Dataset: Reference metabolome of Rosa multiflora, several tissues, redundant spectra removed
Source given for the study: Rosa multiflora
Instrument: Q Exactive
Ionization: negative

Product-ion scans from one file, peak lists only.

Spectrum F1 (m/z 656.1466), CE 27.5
- 61.988:20
- 227.035:16
- 229.051:8
- 255.030:30
- 284.032:48
- 285.040:59
- 593.151:100
- 594.154:11

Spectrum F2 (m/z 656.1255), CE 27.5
- 61.988:43
- 145.029:9
- 151.003:5
- 227.035:24
- 229.051:6
- 255.030:48
- 256.037:8
- 257.045:4
- 284.033:54
- 285.040:61
- 359.280:7
- 593.130:100
- 594.131:11

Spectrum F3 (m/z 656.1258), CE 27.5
- 61.988:100
- 125.024:7
- 139.040:4
- 169.014:10
- 209.118:11
- 285.040:66
- 593.130:20

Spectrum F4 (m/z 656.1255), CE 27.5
- 61.988:56
- 69.995:6
- 145.029:10
- 227.035:25
- 229.050:7
- 255.030:36
- 257.045:5
- 284.033:54
- 285.040:56
- 593.130:100
- 594.136:11

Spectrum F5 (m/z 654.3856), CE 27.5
- 61.988:100
- 78.959:49

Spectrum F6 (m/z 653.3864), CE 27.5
- 61.988:100

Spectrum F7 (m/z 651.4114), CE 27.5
- 59.014:100
- 277.217:22

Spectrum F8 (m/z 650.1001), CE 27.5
- 61.988:5
- 96.960:17
- 107.014:9
- 125.024:48
- 169.014:100
- 170.018:4
- 587.104:11

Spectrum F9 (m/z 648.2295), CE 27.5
- 61.988:100

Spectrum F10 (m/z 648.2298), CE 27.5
- 61.988:100

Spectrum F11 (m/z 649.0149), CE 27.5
- 96.960:100
- 98.956:69
- 99.926:44
- 115.921:19
- 116.929:54
- 161.025:23
- 271.025:32
- 299.020:48
- 352.941:15
- 353.948:16
- 354.956:27
- 382.950:43
- 383.958:30
- 487.125:13
- 510.998:20
- 526.992:91
- 587.014:69
- 612.993:38

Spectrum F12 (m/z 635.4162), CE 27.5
- 59.014:100

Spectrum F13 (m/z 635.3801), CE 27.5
- 59.014:100
- 61.988:36
- 71.014:29
- 71.050:13
- 72.993:12
- 85.030:24
- 89.024:12
- 101.024:38
- 131.035:50
- 169.014:9
- 405.316:27
- 423.327:48
- 425.342:11
- 439.322:15
- 457.332:50
- 589.374:25
- 601.374:72
- 635.387:64

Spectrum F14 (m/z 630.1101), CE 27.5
- 61.988:57
- 93.035:5
- 125.024:4
- 137.025:5
- 227.035:21
- 255.030:35
- 256.036:5
- 257.045:4
- 284.033:54
- 285.040:41
- 567.114:100
- 568.118:8

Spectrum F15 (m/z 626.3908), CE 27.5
- 61.988:100

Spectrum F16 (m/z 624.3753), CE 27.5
- 61.988:100

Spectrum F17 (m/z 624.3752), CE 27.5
- 61.988:100

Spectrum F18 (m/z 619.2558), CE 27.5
- 416.164:12
- 459.182:100
- 460.188:7
- 473.199:12
- 474.204:6
- 518.196:48
- 519.198:4
- 532.212:8
- 533.219:86
- 534.225:7
- 587.232:5
- 619.256:77

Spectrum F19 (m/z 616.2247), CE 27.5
- 61.988:100

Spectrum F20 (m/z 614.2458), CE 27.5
- 61.988:94
- 125.024:4
- 133.029:23
- 135.046:7
- 137.025:6
- 161.024:92
- 162.027:6
- 179.035:4
- 462.115:4
- 551.249:100
- 552.253:7

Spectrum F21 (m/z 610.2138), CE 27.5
- 61.988:92
- 133.030:26
- 135.045:12
- 151.004:9
- 161.024:93
- 179.035:9
- 301.034:9
- 302.039:6
- 547.218:100
- 548.219:8

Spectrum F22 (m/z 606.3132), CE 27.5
- 61.988:100

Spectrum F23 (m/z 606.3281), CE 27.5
- 61.988:100
- 88.988:5

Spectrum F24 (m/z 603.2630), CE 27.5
- 59.014:3
- 61.988:6
- 73.029:7
- 78.959:6
- 96.970:6
- 99.009:4
- 99.926:41
- 100.934:4
- 115.921:80
- 116.929:20
- 515.374:4
- 559.364:8
- 585.250:5
- 603.263:100

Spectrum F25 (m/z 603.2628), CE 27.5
- 59.014:3
- 61.988:7
- 73.029:5
- 78.959:6
- 96.970:6
- 99.926:47
- 100.934:5
- 115.921:81
- 116.929:22
- 559.366:6
- 585.253:5
- 603.263:100

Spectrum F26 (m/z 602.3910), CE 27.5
- 61.988:100

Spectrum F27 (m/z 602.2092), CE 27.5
- 61.988:100
- 125.024:5
- 169.014:6

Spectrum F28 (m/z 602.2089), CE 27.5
- 61.988:100

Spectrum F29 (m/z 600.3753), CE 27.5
- 61.988:100

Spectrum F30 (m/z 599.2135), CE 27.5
- 61.988:100
- 121.030:12
- 122.038:5
- 125.024:12
- 139.004:9
- 149.024:8
- 150.032:37
- 151.040:7
- 165.056:34
- 169.014:15
- 181.051:5
- 195.066:19
- 285.040:15
- 328.095:10
- 343.118:25
- 373.131:6
- 388.117:5
- 403.139:63

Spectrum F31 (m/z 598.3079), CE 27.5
- 61.988:100

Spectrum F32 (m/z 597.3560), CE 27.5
- 127.987:85
- 247.957:100
- 376.879:99
- 492.843:97

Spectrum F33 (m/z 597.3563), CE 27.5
- 197.177:98
- 242.910:87
- 248.844:85
- 306.807:100
- 381.716:99
- 425.680:94
- 534.789:100

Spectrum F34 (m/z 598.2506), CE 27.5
- 61.988:100
- 133.030:14
- 135.045:5
- 161.024:57
- 535.254:74
- 536.257:6

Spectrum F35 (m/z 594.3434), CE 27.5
- 61.988:100
- 474.278:11

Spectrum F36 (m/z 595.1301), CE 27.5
- 70.091:7
- 75.009:21
- 89.024:5
- 96.960:26
- 135.030:100
- 161.025:4
- 179.035:5
- 297.061:13
- 299.990:7

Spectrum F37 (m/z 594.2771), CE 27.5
- 61.988:100
- 135.045:7
- 151.004:10
- 161.024:8
- 287.056:5

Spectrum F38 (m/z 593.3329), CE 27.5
- 60.993:17
- 61.988:11
- 88.004:7
- 88.988:100
- 89.024:25

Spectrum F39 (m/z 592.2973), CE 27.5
- 61.988:100

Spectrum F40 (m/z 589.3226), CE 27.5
- 75.009:100

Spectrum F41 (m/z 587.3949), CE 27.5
- 59.014:1
- 61.988:1
- 72.993:2
- 99.008:1
- 115.003:1
- 115.921:2
- 116.929:1
- 277.216:1
- 587.395:100

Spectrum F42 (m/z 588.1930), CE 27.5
- 61.988:100

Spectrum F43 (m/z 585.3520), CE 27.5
- 61.988:100

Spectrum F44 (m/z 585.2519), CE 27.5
- 59.014:4
- 61.988:43
- 78.959:12
- 96.970:15
- 99.926:25
- 100.934:4
- 115.921:100
- 116.929:18
- 183.139:5
- 585.251:93

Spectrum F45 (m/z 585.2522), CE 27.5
- 61.988:6
- 99.926:12
- 100.934:4
- 115.921:100
- 116.929:5
- 585.252:60

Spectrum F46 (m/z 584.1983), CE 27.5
- 61.988:100

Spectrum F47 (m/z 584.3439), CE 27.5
- 61.988:100

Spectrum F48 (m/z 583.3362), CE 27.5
- 61.988:100

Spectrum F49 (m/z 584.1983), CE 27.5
- 61.988:100
- 301.035:6

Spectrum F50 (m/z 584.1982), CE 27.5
- 61.988:100
- 301.035:8

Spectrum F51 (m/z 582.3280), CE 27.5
- 61.988:100

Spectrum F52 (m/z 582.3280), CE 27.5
- 61.988:100

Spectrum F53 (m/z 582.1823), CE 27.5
- 61.988:100

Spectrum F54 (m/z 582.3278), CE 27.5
- 61.988:100

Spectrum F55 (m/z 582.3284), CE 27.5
- 61.988:100

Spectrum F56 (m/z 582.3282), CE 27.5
- 61.988:100

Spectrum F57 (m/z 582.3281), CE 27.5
- 61.988:100

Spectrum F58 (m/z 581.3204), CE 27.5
- 61.988:100

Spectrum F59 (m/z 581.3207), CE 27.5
- 61.988:100

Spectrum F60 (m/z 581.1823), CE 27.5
- 78.959:100
- 99.926:11
- 115.921:32
- 116.929:29
- 152.996:27
- 171.006:14
- 172.955:6
- 178.884:12
- 179.892:37
- 180.900:21
- 196.895:47
- 235.919:10
- 236.926:24
- 310.962:6
- 490.145:6
- 545.161:6
- 563.172:7
- 581.182:65

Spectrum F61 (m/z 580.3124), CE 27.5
- 61.988:100

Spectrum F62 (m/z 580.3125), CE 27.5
- 61.988:100

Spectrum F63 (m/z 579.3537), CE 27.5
- 59.014:100
- 457.332:4
- 475.343:5
- 579.354:15

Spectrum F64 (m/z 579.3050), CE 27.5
- 61.988:100

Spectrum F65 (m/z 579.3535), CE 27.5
- 59.014:100
- 439.322:5
- 475.342:10
- 519.333:4
- 579.353:11

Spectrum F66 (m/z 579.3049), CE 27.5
- 61.988:100

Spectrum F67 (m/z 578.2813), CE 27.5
- 61.988:100

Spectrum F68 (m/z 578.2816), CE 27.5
- 61.988:100

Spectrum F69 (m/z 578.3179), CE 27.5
- 61.988:100
- 80.965:4

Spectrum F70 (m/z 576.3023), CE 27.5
- 61.988:100

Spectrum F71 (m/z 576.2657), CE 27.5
- 61.988:100

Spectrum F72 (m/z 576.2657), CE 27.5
- 61.988:100

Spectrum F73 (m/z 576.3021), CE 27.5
- 61.988:100

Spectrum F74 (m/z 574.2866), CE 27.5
- 61.988:100
